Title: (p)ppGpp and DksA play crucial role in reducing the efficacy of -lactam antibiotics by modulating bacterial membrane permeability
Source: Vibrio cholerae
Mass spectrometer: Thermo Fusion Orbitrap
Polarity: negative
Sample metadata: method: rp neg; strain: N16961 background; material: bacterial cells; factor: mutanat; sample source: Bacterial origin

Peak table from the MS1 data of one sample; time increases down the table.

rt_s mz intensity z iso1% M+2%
131 139.0013 8.6e3 - - -
131 253.9102 8.6e3 - - -
131 237.9157 8.4e3 - - -
131 214.9963 8.0e3 - - -
131 217.9619 7.7e3 - - -
131 328.9146 7.1e3 - - -
131 303.8928 7.0e3 - - -
131 217.9520 6.3e3 - - -
131 283.8522 6.3e3 - - -
131 208.9124 6.1e3 - - -
131 246.9773 5.9e3 - - -
131 223.9181 5.5e3 - - -
131 329.9690 5.4e3 - - -
131 285.9497 5.3e3 - - -
131 208.9157 4.8e3 - - -
131 491.9201 4.4e3 - - -
132 199.8050 3.2e4 - - -
132 204.0336 1.5e4 - - -
132 268.9594 1.4e4 - - -
132 196.9598 1.1e4 - - -
132 233.9345 1.1e4 - - -
132 554.1235 1.1e4 - - -
132 284.9317 9.7e3 - - -
132 325.0891 9.1e3 - - -
132 440.9224 5.1e3 - - -
132 352.9192 5.0e3 - - -
132 193.8155 5.0e3 - - -
132 252.9818 4.8e3 - - -
132 385.9697 4.8e3 - - -
132 126.0559 4.3e3 - - -
132 336.9469 3.4e3 - - -
134 284.8383 1.1e4 - - -
134 201.8021 8.6e3 - - -
134 179.0350 3.6e3 - - -
136 216.8771 1.8e4 - - -
136 308.0989 7.3e3 - - -
136 144.0301 6.6e3 - - -
136 136.8944 4.8e3 - - -
136 213.8831 4.4e3 - - -
136 140.0352 3.1e3 - - -
138 132.8677 3.0e4 - - -
138 245.8949 2.3e4 - - -
138 72.9929 1.8e4 - - -
138 228.9048 7.1e3 - - -
138 179.9811 6.3e3 - - -
138 189.0404 4.0e3 - - -
138 183.9131 3.8e3 - - -
139 147.0298 1.5e4 - - -
139 420.8414 1.4e4 - - -
139 424.8183 8.2e3 - - -
139 177.8447 4.3e3 - - -
139 363.8930 4.0e3 - - -
139 153.8999 4.0e3 - - -
139 209.9269 3.8e3 - - -
139 377.8440 3.6e3 - - -
141 146.9232 3.2e4 - - -
141 228.9603 2.0e4 - - -
141 309.8565 1.0e4 - - -
141 218.0670 9.8e3 - - -
141 163.8468 9.1e3 - - -
141 219.8627 7.8e3 - - -
141 148.9389 7.1e3 - - -
141 297.9008 6.2e3 - - -
141 203.8444 5.6e3 - - -
141 283.9134 5.2e3 - - -
141 218.8760 5.2e3 - - -
141 159.8938 5.0e3 - - -
141 146.0457 4.7e3 - - -
141 269.9066 4.4e3 - - -
141 452.9231 4.2e3 - - -
141 292.8701 4.1e3 - - -
143 180.0666 2.8e4 - - -
143 231.8714 1.2e4 - - -
143 129.9362 1.1e4 - - -
143 195.9679 9.3e3 - - -
143 210.9497 9.0e3 - - -
143 316.0417 8.7e3 - - -
143 168.9489 6.0e3 - - -
143 375.8437 5.6e3 - - -
143 392.9769 5.6e3 - - -
143 157.8629 5.0e3 - - -
143 85.0293 4.1e3 - - -
143 387.8755 4.0e3 - - -
143 250.9210 3.6e3 - - -
143 304.8695 3.2e3 - - -
143 143.1076 3.0e3 - - -
145 324.9891 9.6e3 - - -
145 136.8629 7.5e3 - - -
145 311.8521 4.8e3 - - -
145 211.9145 4.8e3 - - -
145 214.8926 4.5e3 - - -
145 146.9340 4.4e3 - - -
145 160.8926 4.4e3 - - -
145 165.9291 3.3e3 - - -
145 309.8797 2.9e3 - - -
145 248.8872 2.8e3 - - -
147 346.0560 3.4e4 1 14 -
147 229.8743 2.9e4 - - -
147 229.0354 2.4e4 - - -
147 207.9187 1.6e4 - - -
147 130.0508 1.1e4 - - -
147 311.0499 9.8e3 - - -
147 281.0362 6.7e3 - - -
147 161.8755 3.2e3 - - -
147 350.9286 2.9e3 - - -
148 279.0391 2.1e4 - - -
148 91.0115 1.1e4 - - -
148 170.8708 9.6e3 - - -
148 207.9761 7.3e3 - - -
148 141.0556 7.0e3 - - -
148 173.5502 6.1e3 - - -
148 137.8989 6.1e3 - - -
148 387.9851 5.5e3 - - -
148 321.0154 5.4e3 - - -
148 276.0177 4.9e3 - - -
148 327.8773 4.3e3 - - -
148 88.9330 4.0e3 - - -
148 369.8612 3.3e3 - - -
148 255.9220 3.2e3 - - -
148 163.9135 3.2e3 - - -
148 228.9635 3.0e3 - - -
148 162.9335 3.0e3 - - -
148 273.9456 2.8e3 - - -
148 414.7896 2.7e3 - - -
150 240.9027 7.1e3 - - -
150 143.8650 5.2e3 - - -
150 223.9021 4.8e3 - - -
150 165.8439 4.3e3 - - -
150 188.8613 3.7e3 - - -
150 170.9432 3.3e3 - - -
152 209.8338 2.3e4 - - -
152 197.8898 1.2e4 - - -
152 325.9012 8.4e3 - - -
152 156.8947 5.0e3 - - -
152 282.8802 4.2e3 - - -
152 324.9428 4.0e3 - - -
152 323.9095 3.4e3 - - -
152 257.9187 3.4e3 - - -
152 240.9287 3.3e3 - - -
152 377.0056 2.7e3 - - -
154 125.8730 2.0e4 - - -
154 135.9019 1.7e4 - - -
154 226.9093 1.5e4 - - -
154 146.9611 1.3e4 - - -
154 88.9879 1.2e4 - - -
154 275.9188 1.2e4 - - -
154 163.8973 1.1e4 - - -
154 190.0179 6.2e3 - - -
154 330.8993 5.9e3 - - -
154 196.9438 5.3e3 - - -
154 135.0308 4.0e3 - - -
154 437.8315 4.0e3 - - -
154 438.8738 3.8e3 - - -
154 186.9339 3.3e3 - - -
154 288.9366 3.3e3 - - -
154 325.9064 3.1e3 - - -
155 193.0118 1.8e4 - - -
155 187.8735 1.5e4 - - -
155 209.9491 1.4e4 - - -
155 324.8809 8.1e3 - - -
155 456.8790 4.0e3 - - -
155 100.0038 3.8e3 - - -
155 94.9948 3.1e3 - - -
155 159.8599 2.7e3 - - -
157 292.9090 1.1e4 - - -
157 302.8989 7.9e3 - - -
157 289.8857 7.2e3 - - -
157 492.8057 7.1e3 - - -
157 307.8959 5.5e3 - - -
157 130.9440 3.6e3 - - -
157 152.9253 3.4e3 - - -
157 247.9237 2.5e3 - - -
159 90.7736 4.7e3 - - -
159 174.8871 4.2e3 - - -
159 315.9526 4.0e3 - - -
159 172.0979 3.1e3 - - -
159 289.8904 2.6e3 - - -
161 132.8677 3.5e4 - - -
161 488.8288 7.6e3 - - -
161 90.9944 6.3e3 - - -
161 171.1026 5.7e3 - - -
161 391.8880 5.1e3 - - -
161 369.8440 4.4e3 - - -
161 91.2347 4.3e3 - - -
161 184.9857 3.7e3 - - -
161 226.9179 2.3e3 - - -
162 275.0100 2.2e4 - - -
162 321.0155 1.2e4 - - -
162 276.0178 1.0e4 - - -
162 90.9955 9.7e3 - - -
162 389.0028 8.4e3 - - -
162 136.8630 8.2e3 - - -
162 342.9974 6.3e3 - - -
162 261.0284 5.5e3 - - -
162 246.8645 5.5e3 - - -
162 297.8618 3.3e3 - - -
162 191.9315 3.0e3 - - -
162 164.0352 2.9e3 - - -
164 200.0564 5.3e3 - - -
164 278.0181 4.2e3 - - -
164 229.0831 4.1e3 - - -
164 226.9008 3.0e3 - - -
164 139.0148 2.8e3 - - -
166 82.9717 3.2e4 - - -
166 142.9960 1.1e4 - - -
166 182.9193 6.3e3 - - -
166 410.8125 4.0e3 - - -
166 185.1183 3.2e3 - - -
166 300.9024 2.9e3 - - -
168 160.8423 3.4e4 - - -
168 192.9288 3.4e4 - - -
168 228.9047 6.4e3 - - -
168 360.0716 6.1e3 - - -
168 322.0529 5.4e3 - - -
168 357.8730 4.3e3 - - -
168 141.0192 4.1e3 - - -
168 446.9062 4.0e3 - - -
168 181.9471 3.8e3 - - -
168 88.0120 3.4e3 - - -
168 125.0242 2.4e3 - - -
168 344.9794 2.3e3 - - -
170 90.9934 1.1e4 - - -
170 297.0859 8.8e3 - - -
170 199.8869 4.6e3 - - -
170 199.0976 4.2e3 - - -
170 511.7923 4.1e3 - - -
170 212.8847 3.5e3 - - -
170 201.1133 3.4e3 - - -
170 420.8688 3.3e3 - - -
170 107.9936 3.3e3 - - -
170 163.9134 2.5e3 - - -
170 264.9346 2.4e3 - - -
171 111.0198 3.2e4 - - -
171 121.0293 2.0e4 - - -
171 279.0600 1.2e4 - - -
171 164.9474 1.1e4 - - -
171 161.8498 1.1e4 - - -
171 191.8550 9.8e3 - - -
171 325.0655 8.1e3 - - -
171 174.0230 8.0e3 - - -
171 242.0106 6.1e3 - - -
171 170.9441 4.6e3 - - -
171 341.9329 3.7e3 - - -
171 216.9372 2.9e3 - - -
171 297.8274 2.7e3 - - -
173 289.1044 6.1e3 - - -
173 146.0457 5.0e3 - - -
173 342.0557 4.8e3 - - -
173 355.9951 4.2e3 - - -
173 286.9084 4.2e3 - - -
173 342.8251 4.1e3 - - -
173 369.8609 3.5e3 - - -
173 257.9191 3.3e3 - - -
173 315.0367 3.1e3 - - -
173 246.9653 3.0e3 - - -
173 73.9704 2.7e3 - - -
175 134.0470 3.0e4 - - -
175 239.0674 6.9e3 - - -
175 347.0474 5.4e3 - - -
175 134.9878 5.3e3 - - -
175 304.9140 4.4e3 - - -
175 259.0009 4.3e3 - - -
175 366.8700 3.2e3 - - -
177 103.0399 2.9e4 - - -
177 119.9074 9.1e3 - - -
177 205.0353 8.2e3 - - -
177 223.9630 7.9e3 - - -
177 172.8678 7.0e3 - - -
177 288.0727 5.9e3 - - -
177 196.9436 4.5e3 - - -
177 190.8883 4.4e3 - - -
177 437.8485 3.6e3 - - -
178 162.9823 2.0e4 - - -
178 90.9926 1.6e4 - - -
178 118.9924 1.1e4 - - -
178 403.8787 5.9e3 - - -
178 201.0380 5.2e3 - - -
178 159.8938 4.7e3 - - -
178 156.8947 4.1e3 - - -
178 138.9067 3.3e3 - - -
178 194.8557 3.2e3 - - -
178 85.0293 2.9e3 - - -
178 475.8375 2.9e3 - - -
178 128.8779 2.7e3 - - -
180 215.8869 1.3e4 - - -
180 256.8934 1.1e4 - - -
180 251.8637 8.5e3 - - -
180 169.8336 7.5e3 - - -
180 196.9437 5.1e3 - - -
180 248.8873 4.1e3 - - -
180 247.8849 3.7e3 - - -
180 253.9552 3.4e3 - - -
182 261.8925 1.6e4 - - -
182 252.9968 1.5e4 - - -
182 263.8896 1.1e4 - - -
182 281.9502 1.1e4 - - -
182 102.9486 1.1e4 - - -
182 225.9157 1.0e4 - - -
182 217.8839 8.2e3 - - -
182 311.8750 6.7e3 - - -
182 350.8584 5.0e3 - - -
182 188.8613 4.2e3 - - -
182 168.8870 3.7e3 - - -
182 173.1182 3.6e3 - - -
182 247.9238 2.7e3 - - -
184 633.1272 2.8e4 1 30 -
184 246.0620 2.4e4 - - -
184 201.9061 9.9e3 - - -
184 655.1092 9.9e3 - - -
184 162.0421 8.5e3 - - -
184 228.0514 8.4e3 - - -
184 664.0564 7.8e3 - - -
184 670.1650 6.0e3 - - -
184 170.9438 3.9e3 - - -
184 188.9419 3.6e3 - - -
184 191.9317 3.4e3 - - -
184 232.9446 3.2e3 - - -
184 313.8720 3.1e3 - - -
184 135.0311 2.6e3 - - -
185 91.0146 1.4e4 - - -
185 209.9354 4.4e3 - - -
185 291.8652 3.8e3 - - -
185 155.8655 3.7e3 - - -
185 186.9339 3.6e3 - - -
185 165.9290 3.3e3 - - -
187 91.2347 7.0e3 - - -
187 114.9896 6.7e3 - - -
187 370.8864 6.6e3 - - -
187 90.7729 6.5e3 - - -
187 182.9000 4.6e3 - - -
187 110.9851 3.0e3 - - -
189 91.0139 1.5e4 - - -
189 237.9304 1.0e4 - - -
189 160.8926 5.0e3 - - -
189 218.0670 4.0e3 - - -
189 200.0632 3.8e3 - - -
189 617.2245 3.5e3 - - -
189 377.0055 3.4e3 - - -
189 297.8620 3.4e3 - - -
189 329.8387 3.3e3 - - -
189 90.9524 3.2e3 - - -
191 218.0493 7.4e3 - - -
191 337.0446 7.0e3 - - -
191 388.8914 6.8e3 - - -
191 213.8732 5.6e3 - - -
193 112.9991 1.8e4 - - -
193 311.0999 5.7e3 - - -
193 115.0147 4.3e3 - - -
193 278.8534 4.1e3 - - -
193 313.9381 4.0e3 - - -
193 574.7599 3.2e3 - - -
193 159.8600 2.9e3 - - -
193 125.0242 2.5e3 - - -
193 216.8707 2.4e3 - - -
194 132.8677 3.2e4 - - -
194 335.8911 1.9e4 - - -
194 307.8907 1.6e4 - - -
194 213.1245 5.6e3 - - -
194 261.8134 4.7e3 - - -
194 259.0226 4.1e3 - - -
194 437.8316 3.9e3 - - -
194 158.8466 3.9e3 - - -
194 343.9062 3.8e3 - - -
194 113.0004 2.7e3 - - -
194 188.8613 2.7e3 - - -
194 187.9343 2.4e3 - - -
196 353.8962 1.6e4 - - -
196 136.8629 1.0e4 - - -
196 263.9556 5.1e3 - - -
196 94.9948 3.8e3 - - -
196 301.9183 3.7e3 - - -
196 156.0301 3.3e3 - - -
196 248.0777 2.9e3 - - -
196 484.8343 2.7e3 - - -
198 117.9285 3.5e4 - - -
198 94.9249 4.3e3 - - -
198 438.8741 4.0e3 - - -
198 183.9131 3.8e3 - - -
198 209.9271 3.2e3 - - -
198 92.0097 2.8e3 - - -
200 267.8481 3.2e4 - - -
200 127.0148 1.8e4 - - -
200 274.1411 6.0e3 - - -
200 85.0293 4.1e3 - - -
200 359.8712 3.6e3 - - -
200 292.8702 2.6e3 - - -
200 392.8462 2.6e3 - - -
201 186.9294 7.0e3 - - -
201 125.0355 4.3e3 - - -
201 135.0311 3.7e3 - - -
201 248.8872 3.5e3 - - -
201 410.8127 3.3e3 - - -
201 300.9024 3.3e3 - - -
201 387.8759 3.1e3 - - -
201 249.9641 2.5e3 - - -
203 127.8701 1.3e4 - - -
203 90.9954 1.2e4 - - -
203 421.8837 7.0e3 - - -
203 220.8452 4.0e3 - - -
203 106.9435 3.9e3 - - -
